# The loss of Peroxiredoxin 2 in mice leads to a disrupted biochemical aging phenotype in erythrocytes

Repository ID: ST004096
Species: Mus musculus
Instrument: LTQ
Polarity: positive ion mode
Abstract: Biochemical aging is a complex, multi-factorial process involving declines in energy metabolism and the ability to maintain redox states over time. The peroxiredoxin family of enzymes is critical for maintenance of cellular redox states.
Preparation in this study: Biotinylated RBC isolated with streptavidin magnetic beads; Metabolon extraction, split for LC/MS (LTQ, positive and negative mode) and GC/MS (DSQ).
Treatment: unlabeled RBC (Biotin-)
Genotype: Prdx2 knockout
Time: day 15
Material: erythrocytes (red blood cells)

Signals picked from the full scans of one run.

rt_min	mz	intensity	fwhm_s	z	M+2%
5.93	437.2	2.5e4	5	-	-
5.93	845.9	2.4e4	4	-	-
5.93	155.1	2.2e4	12	-	-
5.93	925.6	1.8e4	6	1	-
5.93	290.2	1.8e4	3	-	-
5.93	636.4	1.8e4	5	-	-
5.93	672.0	1.7e4	3	-	-
5.93	400.3	1.5e4	6	-	-
5.93	713.7	1.3e4	5	-	-
5.93	472.4	1.1e4	6	-	-
5.94	419.2	9.0e4	9	-	-
5.94	955.6	4.3e4	3	-	-
5.94	279.2	4.0e4	8	-	-
5.94	273.2	3.2e4	7	-	-
5.94	791.6	2.5e4	6	-	-
5.94	896.2	2.3e4	4	1	-
5.94	887.7	2.2e4	4	-	-
5.94	283.2	2.2e4	3	-	-
5.94	215.2	2.1e4	10	-	-
5.94	904.2	2.0e4	4	-	-
5.94	958.4	1.9e4	4	-	-
5.94	365.4	1.6e4	3	-	-
5.94	570.3	1.6e4	6	-	-
5.94	899.6	1.6e4	4	-	-
5.94	381.3	1.3e4	13	-	-
5.95	643.3	5.8e4	4	-	-
5.95	770.5	5.7e4	7	1	-
5.95	477.8	4.2e4	5	1	-
5.95	208.2	3.5e4	20	-	-
5.95	681.5	3.2e4	7	-	-
5.95	634.4	2.6e4	3	-	-
5.95	338.1	2.4e4	13	-	-
5.95	298.2	2.3e4	4	-	-
5.95	240.2	2.3e4	7	-	-
5.95	468.2	2.1e4	6	-	-
5.95	823.7	2.1e4	2	-	-
5.95	635.3	1.9e4	4	-	-
5.95	313.2	1.8e4	7	-	-
5.95	331.2	1.8e4	8	-	-
5.95	591.4	1.7e4	6	-	-
5.95	941.1	1.7e4	4	1	-
5.95	327.3	1.7e4	3	-	-
5.95	605.3	1.6e4	2	-	-
5.95	646.1	1.6e4	3	-	-
5.95	568.2	1.6e4	3	-	-
5.95	318.2	1.5e4	4	-	-
5.95	611.2	1.5e4	6	-	-
5.95	519.4	1.5e4	2	-	-
5.95	677.5	1.4e4	2	-	-
5.95	250.2	1.3e4	5	-	-
5.95	707.3	1.0e4	2	-	-
5.95	546.2	6.0e4	3	-	-
5.95	412.6	5.4e4	2	-	-
5.95	189.2	2.3e4	14	-	-
5.95	337.0	2.2e4	3	-	-
5.95	793.6	1.6e4	3	-	-
5.95	637.4	1.6e4	2	-	-
5.95	475.3	1.3e4	4	-	-
5.95	725.5	1.2e4	3	-	-
5.95	774.7	1.2e4	2	-	-
5.95	311.2	1.1e4	3	-	-
5.96	209.0	4.3e4	2	-	-
5.96	856.5	2.4e4	5	-	-
5.96	232.1	2.2e4	5	-	-
5.96	846.3	2.0e4	4	-	-
5.96	212.1	1.8e4	4	-	-
5.96	193.1	1.6e4	2	-	-
5.96	233.2	1.6e4	2	-	-
5.96	569.5	1.5e4	5	-	-
5.96	956.6	1.5e4	4	-	-
5.96	228.1	1.4e4	4	-	-
5.96	366.2	1.4e4	2	-	-
5.96	333.5	1.2e4	5	-	-
5.96	852.9	1.2e4	2	-	-
5.97	204.2	6.2e4	4	-	-
5.97	858.6	3.6e4	3	-	-
5.97	428.1	2.3e4	3	-	-
5.97	877.4	2.0e4	5	-	-
5.97	842.1	2.0e4	4	-	-
5.97	230.2	1.9e4	4	-	-
5.97	242.2	1.4e4	13	-	-
5.97	862.6	1.4e4	4	-	-
5.97	238.2	1.3e4	3	-	-
5.97	320.3	1.3e4	4	-	-
5.97	577.6	1.1e4	2	-	-
5.97	180.2	6.9e4	6	-	-
5.97	195.0	6.4e4	9	-	-
5.97	835.6	5.6e4	9	-	-
5.97	149.0	5.6e4	13	-	-
5.97	829.4	4.3e4	5	-	-
5.97	323.4	3.0e4	3	-	-
5.97	332.3	2.0e4	2	-	-
5.97	255.2	1.9e4	6	-	-
5.97	775.6	1.8e4	2	-	-
5.97	724.5	1.6e4	4	-	-
5.97	443.4	1.4e4	2	-	-
5.97	756.5	1.4e4	6	-	-
5.97	274.1	1.2e4	2	-	-
5.97	292.3	1.2e4	13	-	-
5.98	731.7	6.3e4	3	1	-
5.98	179.2	2.1e4	17	-	-
5.98	277.0	1.4e4	2	-	-
5.99	496.2	5.2e4	2	-	-
5.99	440.2	4.8e4	3	-	-
5.99	528.4	2.5e4	8	-	-
5.99	845.3	2.2e4	5	-	-
5.99	254.1	1.9e4	6	-	-
5.99	880.0	1.4e4	4	-	-
6.00	701.5	8.6e4	2	1	-
6.00	825.3	6.5e4	7	-	-
6.00	415.0	4.5e4	2	-	-
6.00	855.8	4.3e4	3	-	-
6.00	821.4	4.0e4	5	1	-
6.00	504.5	3.4e4	5	-	-
6.00	512.1	2.9e4	6	-	-
6.00	896.7	2.7e4	3	-	-
6.00	438.4	2.0e4	3	-	-
6.00	748.6	1.6e4	4	-	-
6.00	799.6	8.7e4	4	-	-
6.00	835.3	7.7e4	5	-	-
6.00	817.2	5.3e4	4	-	-
6.00	795.5	5.1e4	4	-	-
6.00	494.9	4.6e4	4	-	-
6.00	467.9	3.9e4	4	-	-
6.00	777.3	3.1e4	2	-	-
6.00	745.5	2.9e4	3	-	-
6.00	308.2	2.2e4	13	-	-
6.00	730.1	1.9e4	5	-	-
6.00	535.4	1.5e4	4	-	-
6.01	827.9	9.0e4	3	1	-
6.01	834.3	7.6e4	1	-	-
6.01	870.2	6.1e4	3	1	-
6.01	403.6	4.1e4	3	-	-
6.01	463.2	2.2e4	3	-	-
6.01	619.6	2.1e4	4	-	-
6.01	756.7	1.2e4	4	-	-
6.02	816.4	5.8e4	3	-	-
6.02	623.0	4.3e4	3	-	-
6.02	744.6	3.3e4	4	-	-
6.02	881.6	3.1e4	2	-	-
6.02	524.3	3.1e4	3	-	-
6.02	509.6	2.8e4	5	-	-
6.02	794.7	4.3e4	5	-	-
6.02	954.7	3.2e4	2	-	-
6.02	464.4	3.1e4	3	-	-
6.02	746.6	2.5e4	3	-	-
6.02	158.3	2.0e4	3	-	-
6.02	499.2	2.0e4	3	-	-
6.02	894.7	1.4e4	4	-	-
6.03	505.1	3.9e4	4	-	-
6.03	459.2	2.7e4	3	-	-
6.03	888.1	2.7e4	3	-	-
6.03	773.7	2.5e4	10	-	-
6.03	513.3	2.0e4	2	-	-
6.04	364.4	2.9e4	3	-	-
6.04	479.3	2.1e4	6	-	-
6.04	439.3	1.7e4	3	-	-
6.04	724.0	1.2e4	2	-	-
6.04	433.3	4.8e4	3	1	-
6.04	823.4	3.2e4	2	-	-
6.05	984.1	1.2e4	5	-	-
6.06	204.3	4.3e4	2	-	-
6.06	497.2	1.3e4	1	-	-
6.07	133.1	3.6e4	3	-	-
6.07	745.5	1.7e4	6	-	-
6.07	311.1	1.6e4	2	-	-
6.07	833.4	1.6e4	3	-	-
6.07	361.4	1.4e4	3	-	-
6.07	435.2	1.3e4	2	-	-
6.07	367.6	1.5e4	3	-	-
6.08	702.3	1.3e4	5	-	-
6.08	792.8	1.2e4	4	-	-
6.09	744.3	4.0e4	3	-	-
6.09	817.5	3.8e4	7	-	-
6.09	818.9	6.5e4	6	-	-
6.09	894.4	5.0e4	5	1	-
6.09	286.7	1.7e4	4	-	-
6.09	274.1	1.6e4	2	-	-
6.10	467.8	3.1e4	3	-	-
6.10	332.8	3.0e4	6	-	-
6.10	850.4	2.7e4	2	1	-
6.10	276.1	1.4e4	4	-	-
6.10	662.9	1.2e4	3	-	-
6.10	875.5	1.2e4	3	-	-
6.11	820.5	5.4e4	7	-	-
6.11	896.5	4.9e4	6	1	-
6.11	218.5	3.3e4	3	-	-
6.11	843.8	2.7e4	9	-	-
6.11	434.5	2.4e4	2	-	-
6.11	499.3	2.1e4	4	-	-
6.11	695.9	1.7e4	3	-	-
6.11	275.1	1.6e4	18	-	-
6.11	248.1	1.5e4	2	-	-
6.11	326.6	6.1e4	10	-	-
6.11	328.8	5.8e4	10	-	-
6.11	219.1	2.9e4	2	-	-
6.11	820.8	2.8e4	3	-	-
6.11	220.0	2.0e4	4	-	-
6.11	240.2	1.9e4	7	-	-
6.11	917.4	1.3e4	3	-	-
6.11	491.5	1.3e4	3	-	-
6.12	330.2	5.7e4	4	-	-
6.12	738.3	4.7e4	3	-	-
6.12	725.6	2.2e4	2	-	-
6.12	214.1	2.1e4	7	-	-
6.12	190.1	2.1e4	10	-	-
6.12	703.5	2.0e4	4	-	-
6.12	462.3	1.6e4	4	-	-
6.12	575.8	1.5e4	2	-	-
6.12	914.5	1.3e4	3	-	-
6.12	930.9	1.2e4	4	-	-
6.12	249.0	1.1e4	3	-	-
6.13	824.5	7.4e4	3	-	-
6.13	828.1	7.3e4	2	-	-
6.13	840.5	5.3e4	3	-	-
6.13	681.5	4.2e4	3	-	-
6.13	842.7	3.5e4	4	-	-
6.13	774.5	2.9e4	4	1	-
6.13	844.7	2.3e4	9	-	-
6.13	855.1	2.1e4	2	-	-
6.13	506.2	2.1e4	5	-	-
6.13	862.6	1.6e4	4	1	-
6.13	890.3	1.6e4	4	-	-
6.13	342.2	1.4e4	4	-	-
6.13	867.6	1.3e4	2	-	-
6.13	118.3	1.3e4	4	-	-
6.13	444.1	1.3e4	3	-	-
6.13	858.1	1.2e4	4	-	-
6.13	137.2	1.1e4	4	-	-
6.13	116.2	1.1e4	6	-	-
6.13	783.7	1.1e4	4	-	-
6.13	831.4	5.0e4	5	1	-
6.13	398.1	4.2e4	2	-	-
6.13	818.0	4.1e4	2	-	-
6.13	682.8	2.1e4	4	-	-
6.13	871.6	2.1e4	4	-	-
6.13	882.2	1.9e4	5	-	-
6.13	730.4	1.7e4	2	-	-
6.13	524.3	1.7e4	4	-	-
6.13	891.5	1.6e4	5	-	-
6.13	864.7	1.6e4	4	-	-
6.13	400.3	1.5e4	2	-	-
6.13	138.2	1.5e4	4	-	-
6.13	921.4	1.4e4	3	-	-
6.13	339.0	1.3e4	2	-	-
6.13	534.3	1.2e4	3	-	-
6.13	381.2	1.1e4	5	-	-
6.14	811.3	9.0e4	3	-	-
6.14	330.8	8.2e4	5	1	-
6.14	659.8	4.5e4	4	-	-
6.14	888.4	3.1e4	8	1	-
6.14	798.5	2.6e4	5	-	-
6.14	847.3	2.4e4	3	-	-
6.14	337.8	2.3e4	7	-	-
6.14	661.7	2.2e4	2	-	-
6.14	230.1	1.6e4	7	-	-
6.14	644.4	1.5e4	3	-	-
6.15	526.2	7.9e4	5	-	-
6.15	790.5	5.1e4	6	1	-
6.15	637.8	4.0e4	3	-	-
6.15	898.5	3.5e4	9	1	-
6.15	403.5	2.7e4	2	-	-
6.15	541.4	2.0e4	2	-	-
6.15	633.0	1.4e4	1	-	-
6.15	714.5	1.4e4	4	-	-
6.15	291.0	1.2e4	8	-	-
6.15	349.4	1.1e4	3	-	-
6.15	540.3	1.1e4	4	-	-
6.15	483.3	5.4e4	3	-	-
6.15	821.3	2.6e4	1	-	-
6.15	839.5	2.6e4	4	-	-
6.15	638.4	2.4e4	1	-	-
6.15	734.7	2.4e4	5	-	-
6.15	637.4	2.3e4	5	-	-
6.15	646.9	2.2e4	6	-	-
6.15	883.1	2.2e4	4	-	-
6.15	770.4	1.8e4	3	-	-
6.15	519.0	1.2e4	2	-	-
6.16	467.1	4.2e4	2	-	-
6.16	490.6	3.9e4	5	-	-
6.16	900.7	3.8e4	3	-	-
6.16	321.0	2.7e4	5	-	-
6.16	878.5	2.4e4	2	-	-
6.16	740.5	2.2e4	4	-	-
6.16	868.4	2.1e4	7	-	-
6.16	741.7	1.9e4	3	-	-
6.16	502.4	1.9e4	5	-	-
6.16	534.6	1.8e4	8	-	-
6.16	663.4	1.5e4	4	-	-
6.16	465.2	1.3e4	4	-	-
6.17	223.0	6.0e4	23	-	-
6.17	312.4	5.6e4	2	-	-
6.17	615.6	4.9e4	4	-	-
6.17	819.9	4.1e4	3	-	-
6.17	682.0	3.0e4	7	-	-
6.17	313.3	3.0e4	4	-	-
6.17	379.6	2.8e4	2	-	-
6.17	337.2	2.8e4	2	-	-
6.17	456.0	2.7e4	9	-	-
6.17	720.5	2.6e4	5	-	-
6.17	277.1	2.4e4	10	-	-
6.17	915.2	2.4e4	8	-	-
6.17	470.3	2.1e4	10	-	-
6.17	922.5	2.0e4	9	-	-
6.17	299.1	2.0e4	7	-	-
6.17	261.2	1.9e4	7	-	-
6.17	865.7	1.5e4	4	-	-
6.17	486.4	1.4e4	2	-	-
6.17	652.7	1.4e4	3	-	-
6.17	154.4	1.1e4	3	-	-
6.17	593.5	7.5e4	2	1	-
6.17	830.6	7.0e4	4	-	-
6.17	407.0	5.4e4	4	-	-
6.17	306.3	5.3e4	5	-	-
6.17	876.5	4.5e4	2	-	-
6.17	872.3	3.7e4	2	-	-
6.17	547.4	3.0e4	4	-	-
6.17	468.1	2.8e4	4	-	-
6.17	334.3	2.8e4	8	-	-
6.17	489.5	2.7e4	9	-	-
6.17	493.2	2.5e4	3	-	-
6.17	367.3	2.4e4	9	-	-
6.17	404.3	2.3e4	6	-	-
6.17	630.4	2.1e4	4	-	-
6.17	649.0	1.9e4	2	-	-
6.18	356.2	5.2e4	9	-	-
6.18	571.3	4.8e4	3	-	-
6.18	304.7	4.6e4	9	-	-
6.18	509.3	3.8e4	5	-	-
6.18	403.2	3.2e4	2	-	-
6.18	572.2	3.2e4	2	-	-
6.18	336.2	3.1e4	2	-	-
6.18	297.1	2.9e4	4	-	-
6.18	506.4	2.8e4	5	-	-
6.18	542.3	2.4e4	3	-	-
6.18	555.4	2.2e4	2	-	-
6.18	626.8	2.1e4	3	-	-
6.18	369.3	2.0e4	2	-	-
6.18	728.9	1.9e4	3	-	-
6.18	265.1	1.9e4	7	-	-
6.18	370.1	1.5e4	4	-	-
6.18	651.7	1.5e4	3	-	-
6.18	250.1	1.2e4	6	-	-
6.19	823.5	7.8e4	3	-	-
6.19	436.1	7.8e4	2	-	-
6.19	746.4	7.6e4	5	-	-
6.19	718.4	7.1e4	4	1	-
6.19	840.9	6.4e4	3	-	-
6.19	803.1	5.7e4	6	-	-
6.19	822.5	5.5e4	3	-	-
6.19	427.2	5.4e4	7	-	-
6.19	428.1	5.3e4	5	-	-
6.19	733.8	5.0e4	2	-	-
6.19	384.3	4.8e4	4	-	-
6.19	821.8	4.8e4	4	-	-
6.19	305.9	4.8e4	5	-	-
6.19	375.3	4.6e4	2	-	-
6.19	103.2	4.4e4	12	-	-
6.19	301.8	4.4e4	3	-	-
6.19	776.3	4.2e4	3	-	-
6.19	838.4	4.1e4	9	-	-
6.19	323.4	4.0e4	6	-	-
6.19	782.5	3.9e4	3	-	-
6.19	226.1	3.4e4	18	-	-
6.19	259.1	3.3e4	12	-	-
6.19	497.3	3.2e4	5	-	-
6.19	510.7	3.0e4	8	-	-
6.19	605.3	2.4e4	2	-	-
6.19	461.4	2.3e4	11	-	-
6.19	480.2	2.3e4	6	-	-
6.19	921.8	2.2e4	3	-	-
6.19	471.4	2.2e4	4	-	-
6.19	335.0	2.1e4	9	-	-
6.19	575.4	2.0e4	3	-	-
6.19	661.3	2.0e4	8	-	-
6.19	448.4	1.8e4	9	-	-
6.19	352.4	1.8e4	11	-	-
6.19	373.3	1.8e4	3	-	-
6.19	499.4	1.8e4	3	-	-
6.19	340.6	1.8e4	6	-	-
6.19	267.2	1.7e4	7	-	-
6.19	241.3	1.6e4	4	-	-
6.19	642.4	1.1e4	4	-	-
6.19	347.4	1.1e4	3	-	-
6.19	549.5	5.7e4	4	-	-
6.19	393.1	5.1e4	5	-	-
6.19	527.3	4.7e4	6	-	-
6.19	524.3	4.3e4	4	-	-
6.19	296.1	3.8e4	9	-	-
6.19	294.1	3.3e4	11	-	-
6.19	189.0	2.9e4	17	-	-
6.19	162.3	2.9e4	4	-	-
6.19	376.3	2.6e4	9	-	-
6.19	491.3	2.5e4	6	-	-
6.19	574.2	2.4e4	3	-	-
6.19	538.3	2.4e4	6	-	-
6.19	464.2	2.3e4	4	-	-
6.19	457.1	2.3e4	3	-	-
6.19	799.5	2.3e4	4	-	-
6.19	706.9	1.4e4	4	-	-
